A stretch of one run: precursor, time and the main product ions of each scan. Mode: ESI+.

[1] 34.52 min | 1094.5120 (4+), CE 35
- 767.9034;1140
- 831.6343;1853
- 846.9375;1176
- 860.9271;1705
- 870.3475;3379
- 874.3987;1105
- 883.4043;2966
- 888.6104;4077
- 889.5758;1874
- 959.4879;1560
- 988.5382;935
- 1004.3619;1086
- 1076.1835;952
- 1118.1575;2776
- 1136.8757;1125
- 1139.2512;1086
- 1162.2959;10000
- 1163.1581;3396
- 1181.0359;1082
- 1181.7280;2122
- 1220.6760;4541
- 1296.6150;1201
- 1304.6226;8140
- 1305.4434;3364
- 1400.3361;1749
- 1404.9774;4045
- 1416.9889;1039
- 1418.1443;1307
- 1488.4763;1333
- 1524.2408;1332
- 1524.9047;1199
- 1547.1344;1125
- 1650.0460;1080
- 1694.8654;911
- 1766.7942;909
- 1772.0321;1599

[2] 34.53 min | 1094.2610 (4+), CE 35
- 553.4830;740
- 740.5663;1625
- 756.6523;2100
- 814.5844;1147
- 832.5844;1147
- 888.6442;1903
- 997.6362;938
- 1005.3562;844
- 1021.2100;744
- 1025.5803;1429
- 1110.2794;1514
- 1115.0797;2211
- 1123.5603;1903
- 1137.1628;2361
- 1138.1722;941
- 1139.0243;5845
- 1162.0735;941
- 1163.0347;1906
- 1295.8389;2001
- 1304.9232;10000
- 1571.8896;1135

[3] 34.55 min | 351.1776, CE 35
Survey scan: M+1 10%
- 214.0959;215
- 248.1543;2234
- 266.0862;10000
- 333.2780;548

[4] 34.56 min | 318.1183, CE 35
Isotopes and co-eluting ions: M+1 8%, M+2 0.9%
- 138.9503;10000
- 156.0136;354
- 180.0341;573
- 299.2157;919
- 300.7461;8828
- 309.3040;363

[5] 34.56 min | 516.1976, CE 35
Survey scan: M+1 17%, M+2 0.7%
- 249.0687;348
- 275.2341;442
- 292.2272;1302
- 310.2062;1814
- 354.2491;898
- 387.1776;886
- 399.2932;211
- 443.2580;4663
- 455.3528;1202
- 472.3157;10000

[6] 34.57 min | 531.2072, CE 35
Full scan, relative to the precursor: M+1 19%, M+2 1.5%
- 162.9655;1328
- 170.0506;450
- 213.0589;404
- 237.0826;6113
- 269.0565;872
- 307.1813;779
- 349.1894;358
- 369.2169;1088
- 375.1361;496
- 377.1487;592
- 399.2159;2427
- 401.4097;826
- 402.2817;1093
- 432.3710;544
- 468.3613;6841
- 469.2968;7593
- 483.2078;637
- 485.2421;1471
- 509.1125;2607
- 512.4400;2328
- 513.3272;10000
- 514.2751;1378

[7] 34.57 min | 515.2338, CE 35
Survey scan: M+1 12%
- 177.1245;658
- 306.2137;433
- 316.7758;570
- 326.4057;390
- 331.0494;389
- 335.2389;2078
- 336.2241;533
- 351.3741;614
- 353.0569;749
- 360.1024;435
- 367.3662;614
- 377.3011;793
- 380.1102;389
- 383.2974;1229
- 386.2255;614
- 396.4553;479
- 412.3576;795
- 414.2232;1741
- 425.2924;878
- 430.7863;1061
- 441.9669;2241
- 453.3390;479
- 469.3062;479
- 470.2108;478
- 471.4547;789
- 479.2872;1854
- 481.3073;479
- 482.1788;10000
- 497.2905;9775
- 498.4222;480
- 505.8327;531

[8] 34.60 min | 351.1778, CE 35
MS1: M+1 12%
- 214.2568;237
- 248.1797;2220
- 266.1014;10000
- 333.2718;553

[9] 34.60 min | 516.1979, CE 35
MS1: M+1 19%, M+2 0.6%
- 249.1275;265
- 275.1930;389
- 292.1768;1405
- 293.2650;276
- 310.2697;1698
- 354.2277;773
- 387.2943;757
- 399.3525;246
- 443.3256;4729
- 455.3603;1223
- 472.2988;10000

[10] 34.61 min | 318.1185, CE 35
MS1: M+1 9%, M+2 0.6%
- 138.9902;10000
- 156.0222;356
- 180.0347;818
- 194.1399;224
- 299.2108;1036
- 300.2009;2786
- 300.8823;7012
- 309.2451;338

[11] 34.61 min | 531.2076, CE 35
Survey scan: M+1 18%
- 163.1682;836
- 201.1621;1667
- 231.1239;652
- 237.1336;5591
- 239.1115;531
- 310.8319;775
- 319.1655;714
- 350.2097;1676
- 399.1657;3533
- 400.0707;592
- 401.2236;775
- 451.5237;714
- 457.8243;892
- 468.3552;8174
- 469.3163;4138
- 475.0668;652
- 485.4057;1301
- 494.7579;1786
- 495.3774;768
- 496.5427;952
- 507.3670;775
- 512.3320;5762
- 513.3619;10000
- 522.4507;2639

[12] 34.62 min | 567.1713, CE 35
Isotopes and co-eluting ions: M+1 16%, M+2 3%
- 237.0399;1426
- 261.1361;515
- 273.1058;807
- 297.1267;1321
- 314.0986;422
- 315.1781;3333
- 323.1889;706
- 337.1685;615
- 345.1680;1521
- 345.9227;614
- 367.3167;724
- 369.2991;2891
- 395.7969;660
- 399.4848;546
- 405.1522;10000
- 417.2780;615
- 434.8651;3306
- 437.3702;757
- 447.4653;1436
- 459.1195;613
- 487.3596;945
- 498.2039;905
- 503.5725;666
- 513.2503;1935
- 518.1760;518
- 530.2852;3003
- 531.0192;5630
- 532.3214;2438
- 548.4702;4402
- 549.2323;3940
- 557.1463;373

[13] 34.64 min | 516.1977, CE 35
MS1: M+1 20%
- 249.1113;307
- 275.1653;461
- 292.2079;1442
- 310.1706;1747
- 336.2738;200
- 354.2047;819
- 387.2701;710
- 443.2490;4209
- 455.3663;1098
- 472.2745;10000

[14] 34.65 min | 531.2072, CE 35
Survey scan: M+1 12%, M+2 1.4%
- 163.1259;4285
- 197.0214;925
- 237.1455;4275
- 241.1415;2340
- 259.1554;924
- 295.0930;832
- 323.3284;1304
- 345.2342;1054
- 351.0598;1016
- 365.1295;1111
- 369.1917;2617
- 398.2320;2128
- 399.1642;5952
- 441.0336;1202
- 451.1219;2054
- 451.7351;1677
- 455.4993;1685
- 460.9700;1111
- 467.1984;1210
- 468.3636;2423
- 469.3972;5508
- 487.3904;923
- 495.3962;1683
- 512.3915;1208
- 513.2444;10000

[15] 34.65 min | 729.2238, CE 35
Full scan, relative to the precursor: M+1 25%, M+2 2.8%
- 342.7247;3149
- 435.4960;1974
- 537.2757;2144
- 566.1840;1975
- 567.3796;5620
- 585.3674;2006
- 598.1180;1472
- 599.3775;5591
- 609.2008;1974
- 638.4771;6816
- 644.2125;3970
- 649.5554;2812
- 663.2157;2307
- 670.4299;2815
- 671.8981;2817
- 683.1548;8403
- 684.8553;5166
- 696.1290;3645
- 710.6758;10000
- 711.3167;8433

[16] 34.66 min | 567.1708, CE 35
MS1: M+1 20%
- 188.1808;1098
- 225.1042;1018
- 254.8542;2108
- 273.2693;2285
- 291.2736;1018
- 297.2056;1014
- 314.2309;1731
- 315.2158;5415
- 355.8680;778
- 369.3246;724
- 384.2806;1020
- 387.1414;2500
- 405.1971;10000
- 417.2188;5811
- 428.4128;950
- 429.9672;616
- 434.9318;3618
- 438.3456;1017
- 440.1986;1017
- 459.0907;2747
- 463.6658;948
- 469.4752;2448
- 474.5101;778
- 486.9511;1096
- 509.7211;1176
- 513.0745;2051
- 519.3693;936
- 521.0927;2177
- 522.2788;1495
- 530.7130;6748
- 531.3981;3704
- 548.5319;4036
- 549.2098;4727
- 557.2921;776

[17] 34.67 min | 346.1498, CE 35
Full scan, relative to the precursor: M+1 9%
- 135.0674;391
- 136.8731;583
- 138.0047;1824
- 139.0173;10000
- 144.8943;464
- 151.1284;385
- 153.0054;1041
- 166.1539;583
- 172.8096;781
- 174.1964;425
- 183.0171;808
- 208.2617;783
- 213.7723;927
- 215.2411;584
- 221.2330;583
- 223.1990;623
- 227.9348;782
- 243.9061;2056
- 244.8834;1320
- 258.1797;892
- 268.9290;690
- 270.1257;385
- 278.2347;425
- 300.1454;861
- 301.2520;508
- 302.2965;425
- 304.2368;425
- 310.0323;2018
- 317.1514;544
- 318.2159;817
- 326.0869;663
- 327.0535;2979
- 328.0944;8521
- 334.2712;505
- 335.9179;666
- 336.7710;747

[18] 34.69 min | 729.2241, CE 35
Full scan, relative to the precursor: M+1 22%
- 365.2250;2389
- 382.2176;2388
- 429.1405;2920
- 434.4177;2871
- 435.2852;1903
- 450.4952;3118
- 459.1151;1903
- 473.2570;3870
- 567.8885;3660
- 590.8806;2874
- 630.0596;6768
- 661.7463;1904
- 662.6984;10000
- 663.5885;2881
- 666.6765;3857
- 683.4255;8652
- 686.6898;3367
- 697.9639;4150
- 710.1356;3853
- 711.6904;2632
- 719.4003;3611

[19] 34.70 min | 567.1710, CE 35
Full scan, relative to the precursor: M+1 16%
- 220.9497;497
- 226.9133;625
- 237.2787;1005
- 273.1906;878
- 285.1941;497
- 295.2915;559
- 315.1342;4817
- 320.3166;688
- 344.8696;814
- 346.9543;1450
- 369.0874;2137
- 370.3331;1071
- 381.0510;567
- 390.1941;879
- 391.1556;561
- 399.4131;1626
- 403.3060;941
- 404.1171;1004
- 405.0899;10000
- 417.2111;2847
- 435.1171;3640
- 459.1558;3948
- 477.4999;750
- 478.1506;894
- 500.1935;1072
- 513.0196;879
- 529.8434;817
- 530.6227;3875
- 531.2995;6221
- 532.1542;1639
- 548.2778;2385
- 549.3142;7480
- 558.7164;1785

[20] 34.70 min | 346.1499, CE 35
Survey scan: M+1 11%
- 120.8627;1715
- 124.9107;311
- 137.9817;2169
- 138.8919;10000
- 174.0776;550
- 182.8566;375
- 208.1577;1478
- 214.1920;1307
- 220.2308;376
- 223.1159;1266
- 244.9059;550
- 257.2130;410
- 262.0390;306
- 263.9048;445
- 267.2950;375
- 269.2203;409
- 283.0537;685
- 284.3392;343
- 286.3041;345
- 287.0536;375
- 297.2180;376
- 299.2045;514
- 300.1551;1273
- 302.0482;1235
- 303.1273;375
- 305.1399;480
- 309.3369;512
- 326.0759;818
- 327.3373;3384
- 328.2313;7993
- 329.0839;411
- 331.3433;343

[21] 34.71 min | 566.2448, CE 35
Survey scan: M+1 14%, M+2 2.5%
- 216.2620;407
- 227.1061;637
- 236.9507;3235
- 296.3052;459
- 301.1291;680
- 310.1298;405
- 345.4095;498
- 348.2113;1136
- 354.6530;590
- 361.2596;498
- 369.0581;945
- 392.7663;865
- 399.2083;587
- 400.3933;762
- 401.2255;406
- 403.2475;498
- 449.1102;728
- 476.4977;452
- 503.7446;1316
- 521.2997;681
- 530.9137;10000
- 543.9125;781
- 547.2277;2493
- 549.0184;912

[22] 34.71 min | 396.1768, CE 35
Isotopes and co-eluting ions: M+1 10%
- 249.1158;10000
- 267.2134;363
- 350.1367;328
- 378.1819;210

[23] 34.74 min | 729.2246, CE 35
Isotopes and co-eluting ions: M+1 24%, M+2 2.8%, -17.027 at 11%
- 315.2525;2100
- 400.7990;2245
- 445.3273;1729
- 462.2823;2954
- 464.2100;1375
- 517.7513;3838
- 523.1427;1897
- 551.5307;2429
- 567.3941;2100
- 580.2884;2075
- 591.2265;10000
- 628.6991;4177
- 683.0458;1549
- 685.5561;4175
- 710.4716;6670
- 711.3864;3481
- 719.7385;3706

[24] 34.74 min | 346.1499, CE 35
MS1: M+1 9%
- 108.9306;381
- 120.9836;768
- 137.9757;458
- 139.0141;10000
- 155.0258;419
- 165.0041;541
- 172.8291;1145
- 182.2068;380
- 183.0985;770
- 191.0492;379
- 197.1542;420
- 207.9982;2371
- 214.0001;1643
- 218.1973;381
- 221.9243;536
- 222.9339;459
- 241.1078;804
- 245.2383;536
- 251.1096;691
- 257.0886;497
- 263.2463;459
- 273.2997;418
- 283.1569;992
- 298.6865;460
- 300.1960;2095
- 302.2287;1573
- 310.1096;5366
- 315.0943;460
- 318.2286;536
- 326.0787;847
- 327.3743;6309
- 328.1854;9824
- 336.7146;2218

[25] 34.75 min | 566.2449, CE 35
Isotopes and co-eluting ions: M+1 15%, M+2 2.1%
- 227.2340;775
- 231.1897;389
- 237.0066;1974
- 261.2327;699
- 311.1391;385
- 318.1964;463
- 337.2701;386
- 345.0123;386
- 354.7656;1238
- 369.2557;425
- 378.2423;582
- 386.2711;464
- 389.0157;386
- 390.1197;541
- 398.7667;892
- 399.4589;736
- 416.2723;1161
- 419.0458;698
- 428.2753;1048
- 432.8807;698
- 434.3116;346
- 452.2621;620
- 457.9507;734
- 465.9730;1012
- 484.2559;543
- 487.5181;503
- 519.1646;770
- 522.4636;774
- 530.5353;972
- 531.1368;10000
- 533.2132;579
- 536.9958;584
- 547.2708;1896
- 548.2414;503

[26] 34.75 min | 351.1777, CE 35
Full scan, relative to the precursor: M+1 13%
- 215.1748;209
- 248.1462;685
- 249.1199;2008
- 266.0790;3354
- 267.1020;10000
- 334.2162;1032

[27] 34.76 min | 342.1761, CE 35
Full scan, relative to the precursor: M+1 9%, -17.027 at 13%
- 117.0495;635
- 162.9628;6602
- 178.9842;1641
- 180.0640;1776
- 191.2023;284
- 238.1203;476
- 272.2130;754
- 279.2402;235
- 292.1508;241
- 297.1930;4031
- 323.2806;3794
- 324.2798;10000
- 324.9737;7202
- 332.8112;345

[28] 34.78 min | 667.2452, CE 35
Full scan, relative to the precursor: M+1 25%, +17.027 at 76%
- 306.7363;3391
- 313.9643;2400
- 337.1599;2900
- 339.3831;2642
- 396.8750;3872
- 485.1431;4209
- 491.2729;2167
- 503.1381;2167
- 505.1147;3386
- 520.5856;2164
- 534.0974;2656
- 543.7608;3635
- 547.1216;7803
- 586.1483;8091
- 616.5539;10000
- 621.1726;2903
- 634.7346;8086
- 647.1981;3389
- 648.4418;4111
- 649.2329;6074
- 657.4018;3679

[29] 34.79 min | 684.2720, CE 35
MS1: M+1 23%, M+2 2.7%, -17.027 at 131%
- 301.2980;413
- 325.0797;594
- 342.6914;10000
- 391.4209;236
- 457.2311;414
- 480.2107;323
- 486.8881;1273
- 491.5182;251
- 499.4619;250
- 504.0810;953
- 504.7978;1853
- 507.6781;251
- 514.2618;343
- 521.4721;374
- 533.5425;233
- 536.0927;699
- 567.1921;214
- 568.1483;269
- 587.6835;215
- 602.4813;384
- 621.4009;236
- 636.1084;288
- 648.4498;323
- 666.0728;4033
- 666.8810;7261

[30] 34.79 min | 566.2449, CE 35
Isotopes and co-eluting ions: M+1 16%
- 237.0766;1436
- 253.2252;942
- 270.9456;487
- 297.1670;450
- 317.3272;1064
- 321.8091;570
- 328.0757;446
- 350.0316;446
- 366.2633;850
- 368.0580;611
- 369.2612;1384
- 383.9930;488
- 385.1566;445
- 399.1707;735
- 400.4818;873
- 401.7173;693
- 403.0910;1313
- 418.2804;488
- 432.0866;570
- 436.8136;612
- 437.4593;404
- 438.6554;362
- 461.4767;410
- 484.2151;527
- 490.0428;363
- 508.0829;488
- 511.2692;732
- 512.7974;1227
- 520.9784;732
- 530.8043;10000
- 531.4276;1836
- 538.4540;529
- 547.4616;3352
- 548.3502;2549
- 557.2779;568

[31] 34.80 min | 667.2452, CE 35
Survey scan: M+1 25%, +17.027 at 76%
- 341.1143;2639
- 379.2258;2352
- 382.3619;2900
- 415.8184;1378
- 458.3106;5239
- 459.1674;1798
- 522.4534;1660
- 544.4519;2360
- 546.8930;1661
- 582.2978;1511
- 585.4355;3062
- 628.2302;7725
- 634.2066;1376
- 635.5064;1097
- 649.6275;9194
- 650.2842;10000

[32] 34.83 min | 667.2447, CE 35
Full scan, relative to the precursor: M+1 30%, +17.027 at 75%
- 325.1011;1664
- 343.2548;1412
- 437.8785;1139
- 465.3518;1923
- 484.1488;3184
- 504.2065;1270
- 505.1627;4092
- 520.0242;1271
- 529.0024;3474
- 549.9992;2045
- 601.3958;3591
- 602.3138;3462
- 621.2748;1531
- 622.5784;2054
- 630.3727;1528
- 631.4489;1790
- 648.1034;3696
- 649.2988;10000
- 657.3416;1680

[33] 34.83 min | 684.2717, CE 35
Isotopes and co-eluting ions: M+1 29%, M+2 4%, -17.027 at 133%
- 325.0471;969
- 342.7809;9297
- 486.7588;721
- 504.1173;1013
- 504.8679;1708
- 532.8032;256
- 666.6608;10000

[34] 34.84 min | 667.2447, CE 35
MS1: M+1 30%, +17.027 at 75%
- 257.1142;5229
- 382.4056;7231
- 440.8055;6802
- 492.4075;2249
- 506.4883;3630
- 529.2060;2935
- 530.5060;2480
- 544.5099;5454
- 545.7043;2710
- 580.5025;4092
- 613.3181;3928
- 627.0043;10000
- 650.0316;3167
- 658.3227;2939

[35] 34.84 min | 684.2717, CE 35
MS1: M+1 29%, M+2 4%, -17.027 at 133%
- 222.9791;368
- 324.9343;240
- 342.3578;1415
- 342.9957;3831
- 343.9957;854
- 487.2599;344
- 504.5887;2177
- 505.3790;480
- 523.4001;388
- 649.5385;432
- 666.2424;1678
- 666.9728;10000
- 668.1395;367

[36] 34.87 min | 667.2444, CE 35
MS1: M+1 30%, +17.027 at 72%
- 245.2299;2413
- 277.0239;2739
- 325.1276;2408
- 342.6738;10000
- 385.3961;1760
- 455.3337;2085
- 456.6844;1603
- 473.1793;4031
- 487.1085;4822
- 504.6901;7393
- 505.3979;2583
- 519.4186;2903
- 520.3409;1271
- 529.3644;2086
- 563.2652;1434
- 611.9337;2742
- 637.9362;4380
- 648.4254;4038
- 649.1329;4026

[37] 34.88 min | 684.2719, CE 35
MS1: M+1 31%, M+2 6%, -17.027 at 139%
- 325.0290;817
- 342.8375;10000
- 486.8057;998
- 503.4230;364
- 504.7040;2372
- 636.5071;204
- 665.9316;920
- 666.8412;9658

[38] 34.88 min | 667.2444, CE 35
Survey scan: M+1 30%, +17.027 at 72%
- 244.2445;3989
- 319.0972;2732
- 368.1945;2469
- 401.1606;2720
- 464.0900;2216
- 506.0240;10000
- 511.4526;3203
- 535.4633;7246
- 539.4294;2216
- 545.1840;2467
- 584.5107;3733
- 631.9787;2466
- 650.2289;7002
- 656.4355;5762

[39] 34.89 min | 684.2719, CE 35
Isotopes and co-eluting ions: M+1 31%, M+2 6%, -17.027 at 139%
- 284.1892;404
- 325.1104;228
- 342.7896;6772
- 344.2167;213
- 486.9991;619
- 504.7054;3340
- 521.3380;281
- 649.8765;343
- 653.0745;432
- 666.6965;10000
- 667.8828;851

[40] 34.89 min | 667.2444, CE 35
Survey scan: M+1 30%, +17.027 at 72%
- 211.2455;2810
- 266.2064;3667
- 354.1360;2517
- 421.0437;2229
- 444.0342;2812
- 462.4021;5430
- 467.3192;3679
- 501.1730;7153
- 506.4273;3098
- 507.2808;6499
- 632.6083;5117
- 646.0668;10000
- 651.2764;3962
- 656.6647;9429

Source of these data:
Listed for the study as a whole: Petroselinum crispum, blank sample
MS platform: LTQ-FT (Thermo Fisher Scientific)
Sample: cultivar: Paramount; treatment: cultivation shelf grown, 34S labeled; tissue: root; organism: Petroselinum crispum
Data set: LC-MS analysis of parsley
